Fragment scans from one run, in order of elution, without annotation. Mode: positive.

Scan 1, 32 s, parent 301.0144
Mass,Height
221.0588,999
186.0945,306
222.0619,180
301.0175,140
123.1173,101
299.1447,85
169.0757,82
218.0758,77
186.0589,76
223.0558,74
272.1145,57
169.0513,55
283.1496,55
81.0655,54
220.0527,52
206.0244,51
219.0474,51
179.0466,49
102.0541,47
207.0986,46
283.1776,46
127.0371,44
246.0598,44
290.0593,44
189.0562,43
205.0424,41
237.0661,41
107.0510,39

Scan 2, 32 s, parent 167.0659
Mass,Height
120.0811,999
167.0685,630
121.0858,74
149.0581,66
143.9989,62
107.0837,61
91.0529,57
84.9606,43
161.0285,42
126.0442,38
131.0493,36
97.1016,34
154.0616,32
125.0232,31

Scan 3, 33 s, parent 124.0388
Mass,Height
124.0385,999
112.0404,195
99.0467,63
109.0279,61
81.0718,55
112.9639,52

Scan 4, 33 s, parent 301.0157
Mass,Height
221.0569,999
186.0893,457
223.0553,234
185.0817,174
187.1013,128
222.0627,128
299.1411,87
301.0169,84
189.0434,66
219.0470,66
169.0762,64
204.0267,63
146.0687,60
231.0575,55
251.0704,52
281.1440,46
259.0515,45
284.1827,45
208.1343,42
227.1056,42
184.0763,41
256.0733,39
107.0494,38
124.0378,38
171.1057,38
230.0229,38
105.0531,36
125.0550,36

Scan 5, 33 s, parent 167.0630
Mass,Height
120.0816,999
125.9869,144
84.9568,125
103.0550,117
162.0047,93
121.1048,91
151.0422,91
124.0342,83
125.0419,75
139.1065,75
107.0476,72
126.0425,72
140.0726,69
149.0227,69
113.0548,67
139.0350,67
155.0610,67
144.0405,64
151.0760,64
107.0838,61
153.0517,61
133.0435,59
85.0590,56
121.0815,56
82.0666,53
109.0649,53
130.0457,51
138.0398,51

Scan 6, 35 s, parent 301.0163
Mass,Height
221.0579,999
186.0878,314
223.0584,237
301.0143,234
185.0835,156
222.0600,152
204.0296,63
219.0408,63
102.0990,58
206.0115,53
271.0331,48
154.0860,44
259.0498,44
157.0640,42
216.0859,42
240.1232,41
299.1483,40
205.0272,38
167.0199,37
183.0311,37
155.0846,36
243.0820,34
111.0789,33
85.0673,32
158.0857,32
161.0647,32
266.1453,32
101.0595,30

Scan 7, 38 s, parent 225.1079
Mass,Height
225.1102,999
95.0487,65
197.0193,63
112.0197,54
207.0656,54
181.1443,53
146.0302,48
193.0623,45
169.0516,42
184.0735,41
108.0727,39
113.0627,39
165.0887,39
208.1103,39
201.0303,38
209.0059,38
127.1141,35
168.9828,35
172.9528,35
178.1229,35
187.1000,35
208.1294,33
188.0729,32
152.0690,29
209.1889,29
137.0214,27
153.9565,27
187.0269,26

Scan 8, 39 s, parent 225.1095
Mass,Height
225.1080,999
167.0637,66
206.1176,65
149.0667,51
220.0119,42
207.1191,40
159.0295,39
135.0458,37
171.0786,37
147.0905,35
205.0434,35
218.9987,35
179.0234,33
209.0928,33
98.0615,30
153.0655,28
161.0629,28
181.0824,28
223.0631,28
179.1052,27
163.1119,26
189.0913,26
196.9977,26
108.0409,25
110.0605,25
137.0221,25
206.0833,25
126.0555,24

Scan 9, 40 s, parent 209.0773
Mass,Height
209.0766,999
167.0677,174
93.0708,97
141.0173,97
147.0298,97
190.1107,97
164.0378,94
121.0346,91
162.0332,91
121.0630,88
146.0595,88
157.0408,82
171.0691,79
165.0896,76
172.0582,76
124.0362,73
201.0423,70
178.0656,67
187.0853,64
190.0458,64
163.0309,61
164.0755,58
191.0286,58
207.0570,58
135.0844,55
191.0604,55
110.9740,52
153.0544,52

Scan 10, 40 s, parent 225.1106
Mass,Height
225.1101,999
97.0667,89
207.0673,69
179.0605,55
95.0491,49
165.1332,47
185.0870,45
223.0503,44
150.0687,43
165.0879,43
175.0393,39
207.0348,37
191.0334,36
107.0523,35
184.0753,35
142.9512,33
136.0455,32
161.0648,32
86.0909,31
131.0020,31
203.0517,31
208.0986,31
96.0480,29
208.1353,29
149.1026,28
221.0685,28
151.1149,27
184.9734,27

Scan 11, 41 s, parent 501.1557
Mass,Height
501.1568,999
297.1304,176
245.0396,119
199.0921,114
299.1314,111
241.0999,87
297.0983,87
155.0822,84
359.0989,84
185.0747,82
239.0840,79
243.0423,77
341.0712,74
387.1787,74
163.0420,67
194.0302,67
221.0316,67
439.1501,67
136.9308,64
260.0885,64
383.0740,64
99.0449,62
223.0483,62
304.1830,62
481.4370,62
259.1282,59
265.0711,59
284.1295,59

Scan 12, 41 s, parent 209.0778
Mass,Height
209.0779,999
167.0724,282
164.0567,131
173.0429,118
137.0409,115
105.0135,102
123.0243,102
168.9828,99
96.0458,96
139.0446,93
178.0886,93
191.0375,90
153.0186,83
196.0420,83
97.0670,80
134.0638,80
190.0588,80
191.0122,80
138.0919,77
174.9818,77
183.0719,77
133.0657,74
179.0458,67
180.0847,67
187.0268,67
147.1052,64
181.0122,61
191.0719,61

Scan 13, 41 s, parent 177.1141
Mass,Height
141.0900,999
97.0653,224
159.1005,107
123.0778,68
177.1112,64
98.0671,62
142.0944,49
127.0374,46
162.0748,41
175.0438,41
161.0075,37
86.0309,36
111.0325,32
145.0075,32

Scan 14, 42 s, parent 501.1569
Mass,Height
501.1525,999
243.0278,146
299.1455,144
325.1145,132
283.0762,119
485.2290,119
225.0770,97
241.1037,95
267.1135,95
285.1298,90
139.0014,85
317.0969,85
283.1111,80
301.0185,80
212.0185,78
294.0125,78
224.0969,76
331.1381,76
440.0482,76
193.0386,68
225.1046,68
301.1180,68
207.0505,66
81.0420,63
155.0318,63
185.0499,63
310.1350,63
356.1669,63

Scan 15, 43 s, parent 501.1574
Mass,Height
501.1593,999
315.1398,177
297.1262,159
225.0720,133
225.1112,109
206.0534,103
259.0973,103
239.1050,97
247.0435,97
331.0027,97
327.1483,94
207.0433,91
241.0624,91
163.0579,88
252.0524,88
327.1131,85
337.0609,85
425.0896,85
150.0858,82
165.0785,82
301.1172,82
175.0396,80
243.0371,80
438.9547,80
163.1098,77
213.1093,77
217.0364,74
257.1107,74

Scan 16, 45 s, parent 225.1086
Mass,Height
225.1105,999
222.0245,74
121.0045,52
165.9138,49
102.0172,43
128.0535,43
164.0600,43
149.0564,41
146.0708,40
207.1151,40
127.1114,37
123.0390,35
139.0785,34
153.0874,34
150.0669,32
171.0956,31
207.0916,31
180.9411,29
206.1181,29
106.0654,28
179.0657,28
161.0706,25
207.9856,25
223.0587,25
135.0248,24

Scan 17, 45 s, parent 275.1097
Mass,Height
275.1114,999
209.1198,117
125.0891,111
198.9528,111
147.0765,104
149.0762,104
183.0988,101
153.0898,98
175.0651,98
179.0655,98
230.1193,94
258.1678,94
127.0740,88
201.0789,88
204.0348,88
241.0648,85
257.1028,81
215.1215,78
221.1170,72
137.0592,68
222.1891,68
176.0850,65
271.0459,65
130.0468,62
245.0655,62
258.0826,62
259.1131,62
222.0192,59

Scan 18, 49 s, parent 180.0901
Mass,Height
171.0862,999
180.0923,832
143.1062,111
165.0578,75
160.0562,72
153.0528,70
107.0907,68
155.0388,68
109.0737,61
97.0269,59
162.0575,59
155.0580,56
122.0573,52
153.0748,52
162.0818,52
125.0890,45
134.0320,38
163.0639,38

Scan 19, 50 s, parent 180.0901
Mass,Height
171.0847,999
180.0915,653
132.0417,258
118.0437,237
143.1050,106
149.0599,90
151.0623,83
165.0881,83
86.0691,80
121.0586,70
175.0341,67
130.0606,65
79.0544,62
110.0623,62
142.9993,62
151.1149,57
152.0740,54
160.0538,54
162.0765,54
136.0783,52
83.0525,49
172.0199,49
108.9961,44
139.0768,44
137.0820,41

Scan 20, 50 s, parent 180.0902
Mass,Height
180.0894,999
171.0858,895
162.0811,186
97.1035,72
143.1125,48
151.0453,47
127.0118,45
135.0565,43
171.1593,43
143.0565,41
152.0491,41
105.0326,40
118.0438,40
146.0443,40
151.0719,40
92.0578,39
84.0807,37
139.0520,37
173.0490,37
110.0360,36
125.1052,35
155.9671,35
144.0646,33
173.0126,32
135.0774,31
170.0709,31
147.0380,29

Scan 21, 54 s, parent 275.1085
Mass,Height
275.1103,999
180.0984,224
195.0928,178
171.0853,133
217.1004,120
129.9725,110
259.1137,110
248.0533,97
217.0767,94
127.0499,88
193.0736,88
116.1030,81
127.0731,81
257.1111,81
153.0853,78
225.9768,78
273.1683,78
203.0939,75
177.1284,71
194.0894,71
206.0770,71
225.0624,71
227.0596,71
259.1593,68
119.0317,62
200.0720,62
172.9896,58
207.0515,55

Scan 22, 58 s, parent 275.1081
Mass,Height
275.1113,999
166.0583,166
215.0850,145
217.0743,134
195.0841,131
260.1194,107
196.1042,94
188.0630,91
84.0447,86
198.1384,86
139.0711,80
123.0401,78
217.0995,75
257.1382,75
135.0821,72
199.0553,70
256.1462,70
175.0271,64
259.1149,64
255.0547,62
273.1333,62
211.0703,59
239.0587,59
232.0238,56
189.0387,54
230.0222,54
109.1039,51
109.0717,48

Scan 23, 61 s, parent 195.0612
Mass,Height
195.0628,999
133.0793,143
108.0214,117
117.0349,104
121.1009,98
135.0640,98
151.9985,98
173.0854,94
151.0392,91
185.0666,88
136.0683,85
139.0517,85
176.0707,85
99.0731,81
151.0903,78
178.0907,78
89.0626,75
174.0098,75
177.0910,75
149.0621,72
158.9925,72
179.0993,68
161.0328,65
189.0045,65
126.0539,62
149.1004,62
120.0810,59
135.0450,59

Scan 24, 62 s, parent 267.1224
Mass,Height
267.1193,999
207.0362,144
160.0556,117
239.0649,117
124.0474,113
153.0547,113
123.0420,110
114.0936,106
179.0824,103
94.9826,96
175.0242,96
188.0861,89
192.0605,89
259.0876,86
234.0754,82
125.0616,79
207.0867,79
210.0871,72
137.0584,65
204.0819,65
229.0294,65
165.0940,62
203.0178,62
221.0945,62
259.0483,62
121.0633,58
97.1030,55
223.1099,55

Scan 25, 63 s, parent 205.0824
Mass,Height
205.0852,999
169.0870,394
167.0676,170
188.0706,145
147.0401,111
124.1517,108
189.1276,105
118.9413,94
99.0760,82
145.0876,71
159.1104,71
147.0708,68
151.0689,68
125.0974,62
148.0632,62
160.0768,57
187.0561,54
146.0543,51
187.0787,51
171.0902,45
178.0453,45

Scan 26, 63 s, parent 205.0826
Mass,Height
205.0853,999
147.0381,171
169.0392,127
169.0855,127
189.0039,127
188.0645,120
141.0886,108
188.0308,108
170.0923,101
181.0799,95
112.0459,92
186.1140,92
139.0856,89
148.0685,79
186.0588,79
194.0548,76
144.0766,73
171.1000,63
135.0127,60
178.0395,60
186.9585,60
187.0424,60
161.0536,57
187.9989,57
189.0436,57
183.0655,54

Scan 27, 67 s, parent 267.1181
Mass,Height
267.1197,999
103.0380,149
173.0969,109
203.0646,109
210.0581,106
95.0846,99
231.0158,99
111.0792,96
161.1303,93
181.0160,89
188.0882,89
135.0536,86
147.0499,83
95.8600,76
209.0881,76
165.0921,73
122.0659,69
153.0879,69
207.0612,69
240.1181,69
248.1362,69
159.0519,66
190.0790,66
236.0937,63
97.0644,60
171.0385,60
233.0466,53
242.8852,53

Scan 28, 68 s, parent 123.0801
Mass,Height
123.0787,999
95.0861,173
93.0717,121
95.0399,81
94.0651,69

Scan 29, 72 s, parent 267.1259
Mass,Height
181.0975,999
255.1129,695
256.0573,695
124.0477,673
163.1087,673
179.0645,673
214.0802,673
168.0546,651
258.0295,651
265.1359,586
169.0211,543
217.0841,543
265.1575,543
194.0823,500
145.1029,478
162.0532,478
203.0161,412
221.1163,412
224.1248,412
123.0452,391
205.1313,391
231.1304,391
139.0878,369
155.0601,369
142.0945,347
146.0645,347
199.0902,347
209.1086,347

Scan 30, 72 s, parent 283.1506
Mass,Height
283.1501,999
222.0783,116
201.0691,98
192.0311,95
238.0355,92
173.0515,83
207.0647,81
227.0308,81
253.0766,75
195.0608,72
178.0784,69
221.1227,69
254.0739,69
199.0279,66
188.0996,63
259.0880,63
147.0735,60
265.2109,60
165.9905,57
272.0258,57
195.0314,54
221.0799,54
95.0853,51
155.0659,51
223.0934,51

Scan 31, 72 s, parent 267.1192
Mass,Height
267.1220,999
248.0983,152
209.0899,99
235.0292,78
257.0517,71
265.0676,71
232.0225,68
231.0932,66
159.0817,61
199.0258,61
248.0682,61
237.0246,58
113.0595,53
239.0208,53
237.0661,51
265.1371,51
98.9966,48
247.0434,48
119.9410,46
167.0713,46
188.0894,46
161.0537,43
165.9964,43
233.0804,43
219.0864,40

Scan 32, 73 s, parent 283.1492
Mass,Height
283.1516,999
267.1094,77
215.9008,73
179.0487,70
123.0145,68
110.9761,65
186.0813,65
193.0907,65
144.9549,63
165.0499,60
266.1098,60
131.0459,58
261.0661,56
235.0509,53
95.0509,51
138.1356,51
151.9960,51
179.1037,51
233.0650,51
262.1719,51
133.0983,48
172.9486,48
79.0550,46
110.0726,44
174.0571,44
189.1203,44
247.1370,41
263.0742,41

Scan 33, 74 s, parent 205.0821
Mass,Height
205.0837,999
147.0418,270
123.0799,174
187.0987,94
142.0631,74
137.0232,71
149.0635,65
151.0744,65
95.0840,61
169.0814,61
151.0534,57
134.0682,53
113.0937,51
168.0612,51
195.0747,51
180.8596,49
98.9866,45
124.0833,41
158.9948,41
81.0666,39
175.0302,37
146.9605,35
158.0576,33
198.0745,33

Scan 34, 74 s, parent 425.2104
Mass,Height
225.1098,999
223.0935,855
226.1160,191
291.0788,187
221.0748,82
139.0313,78
227.0905,67
224.1052,56
239.0916,53
207.0607,48
262.0993,44
265.0750,44
224.0299,41
310.1343,37
116.0717,35
305.0931,35
341.1708,35
423.2371,35
257.0709,33
255.0684,31
383.0861,31
183.0943,30
214.1167,30
353.0323,30

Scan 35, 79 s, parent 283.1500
Mass,Height
283.1540,999
223.0951,191
275.0762,121
147.0684,115
214.0503,112
109.0625,100
188.9249,97
257.0696,94
182.0543,91
217.0260,88
261.0717,88
181.0480,82
264.0615,79
265.1068,79
153.9707,76
158.0167,76
227.0272,76
212.0712,73
221.0471,73
225.0899,70
264.1613,67
253.0984,64
213.0402,61
277.0226,58
188.0774,54
203.0679,51

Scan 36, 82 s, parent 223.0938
Mass,Height
223.0935,999
167.0682,8
144.0090,8
174.0569,7
127.0820,6
177.1221,6
161.1026,6
124.0831,5
184.0706,5
215.0680,5
142.0224,5

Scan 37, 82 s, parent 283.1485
Mass,Height
283.1515,999
167.0668,154
193.0957,146
187.0665,100
204.0701,97
243.2528,97
224.0819,87
147.0792,84
237.0355,81
225.1102,79
173.0468,76
233.0737,76
237.0736,76
169.0347,73
183.0698,73
200.0730,73
178.0587,70
128.0302,65
261.0355,65
266.1747,65
276.0135,65
266.2512,62
212.9991,60
235.0810,60
250.0255,60
268.0800,60
281.1604,60
89.0609,57

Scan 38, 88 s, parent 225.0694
Mass,Height
225.0725,999
223.1044,958
191.0402,734
178.0941,713
189.0911,713
165.0862,652
203.0593,652
179.1108,611
111.0790,591
189.0363,591
99.0817,530
164.0382,530
181.0481,530
149.0928,489
183.9254,489
185.0651,489
151.0809,469
206.0769,428
207.1037,428
166.0549,408
123.0795,387
215.0424,326

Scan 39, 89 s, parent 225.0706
Mass,Height
225.0705,999
223.0999,692
192.0381,576
137.0625,512
83.0514,448
179.0423,436
115.0855,423
161.0961,397
95.0854,371
149.0934,359
191.0341,359
138.0908,333
168.0629,333
111.0449,320
133.1061,307
91.0531,295
97.0664,295
145.0979,295
180.0937,295
193.0810,282
176.0510,256
181.0815,243
216.0205,231
161.0587,218

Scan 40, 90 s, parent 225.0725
Mass,Height
207.0993,999
225.0740,861
181.0428,672
187.0313,586
192.0411,568
218.0904,551
181.0781,517
121.0350,500
196.0741,500
220.0267,465
135.0413,448
172.9451,448
196.9980,414
139.0445,396
165.1246,396
197.0145,396
209.0303,396
155.0469,379
167.0648,379
193.0808,379
97.0620,362
137.0899,362
215.0229,362
119.0831,345
175.0686,345
223.1280,345
196.0291,327
191.0330,310

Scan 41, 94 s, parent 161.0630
Mass,Height
161.0646,999
147.0496,237
148.0579,146
115.0779,91
126.0448,89
138.0539,76
107.0439,70
120.0331,65
139.0531,63
143.0491,63

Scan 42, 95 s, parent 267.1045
Mass,Height
233.0486,999
265.1444,869
129.0690,781
199.0565,738
162.0640,695
263.0785,695
171.0396,651
249.1055,651
250.1120,651
131.0493,629
227.0970,629
236.0674,629
233.0326,586
111.0772,564
204.1479,564
239.1512,564
174.9600,543
224.1098,543
136.0872,478
201.0353,478
207.0547,478
235.0911,456
124.0407,434
217.0516,434
234.1351,434
244.9058,434
247.0926,434
249.0144,434

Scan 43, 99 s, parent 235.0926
Mass,Height
235.0951,999
157.0863,205
125.1005,92
190.0557,90
193.1496,87
134.9982,82
217.1279,77
162.0322,74
175.0855,72
227.0562,69
187.0622,67
218.0231,67
213.9186,64
197.0116,62
195.0369,59
207.0510,56
204.0556,54
151.0049,51
191.1067,51
199.0240,49
219.0777,49
233.1154,49

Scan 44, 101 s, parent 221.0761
Mass,Height
221.0796,999
185.0835,121
167.0691,83
179.0915,83
213.0675,81
201.0597,78
188.0714,75
84.9606,73
168.0695,73
81.0704,63
128.0712,63
131.0853,60
155.0687,58
170.9976,55
136.9887,53
162.0494,53
184.1098,53
205.0844,53
146.0724,50
174.9665,48
121.0629,40
188.9413,40

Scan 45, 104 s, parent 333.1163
Mass,Height
333.1124,999
167.0698,418
137.0606,262
275.1118,121
234.1054,110
149.0605,96
200.0750,87
275.0915,79
247.0443,76
164.1076,73
269.0925,71
179.1085,68
189.0506,68
207.0536,68
307.0672,65
167.1048,62
202.0520,62
267.1330,62
123.0811,59
169.0778,59
185.0560,59
219.0335,59
277.0480,59
316.0500,59
316.1261,59
272.1677,56
221.0797,54
272.0970,54

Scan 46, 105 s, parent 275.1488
Mass,Height
275.1464,999
205.0227,144
168.0483,132
177.0740,125
130.0887,110
183.1262,106
222.0571,103
143.1042,97
229.0750,94
148.0654,91
197.0470,88
272.1799,78
149.0916,75
241.0334,72
260.1386,72
97.0216,69
131.0008,69
273.1279,69
233.0711,66
140.0459,63
155.0712,63
169.0187,63
155.1050,60
202.0929,60
273.1018,60
129.0536,56
217.0353,53
261.0275,53

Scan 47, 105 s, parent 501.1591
Mass,Height
501.1612,999
285.1700,151
225.0672,128
225.1062,116
299.1472,108
323.0445,103
331.1078,103
177.0541,98
463.1460,98
240.1252,95
294.1564,95
344.1730,95
360.0066,87
318.1211,85
337.1264,85
307.1117,82
139.1088,80
215.0602,74
166.0865,72
185.0875,72
211.0663,72
321.0811,72
269.0995,69
283.1683,69
194.9859,67
201.0934,67
285.1380,67
443.1134,67

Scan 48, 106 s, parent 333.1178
Mass,Height
333.1158,999
167.0705,214
137.0604,170
275.1071,100
218.1165,49
315.1466,49
233.0854,47
200.1640,45
217.0619,45
223.0781,44
121.0687,41
228.1016,41
268.0652,41
83.0881,39
151.0799,39
169.0497,39
291.0520,39
85.1038,38
141.0858,38
167.1089,35
185.0573,35
195.1275,35
235.0334,35
185.0725,32
213.0663,32
122.0326,31
183.0828,31
241.0826,31

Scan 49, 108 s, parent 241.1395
Mass,Height
241.1398,999
166.0836,103
136.0453,81
129.0100,78
223.1342,66
123.0415,64
167.0438,64
189.0918,64
203.0892,61
207.0534,61
220.0713,61
99.0468,59
181.0845,59
195.0648,59
207.1337,59
95.0444,56
121.0999,56
163.0736,56
181.1184,56
127.0375,54
135.0672,54
165.0953,54
205.1217,54
143.1062,51
113.0700,49
170.9715,49
173.0085,49
232.1038,49

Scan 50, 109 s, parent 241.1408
Mass,Height
241.1381,999
101.0597,131
145.0664,102
189.0931,86
153.0926,74
167.1163,74
159.0852,72
97.0648,67
128.1180,67
137.0952,67
151.1063,64
185.0419,64
115.0051,60
207.1273,60
223.0633,60
127.0773,57
123.0449,55
172.0394,55
223.1278,55
225.9986,55
205.1262,52
183.0541,48
227.9961,48
84.0447,45
147.1688,45
176.9699,45
199.0312,45
99.0462,43

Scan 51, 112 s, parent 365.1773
Mass,Height
365.1782,999
347.1676,398
324.1960,283
167.0701,235
363.1693,110
265.1126,73
170.1159,69
246.0835,68
325.2058,68
217.1049,63
268.0727,63
165.0887,61
219.0615,59
223.0949,58
277.0841,56
291.1417,56
303.1507,54
346.1659,52
166.0591,49
153.0506,47
170.0797,47
211.0900,47
241.1498,46
205.0873,44
215.0381,44
233.0605,44
316.1270,44
203.0584,42
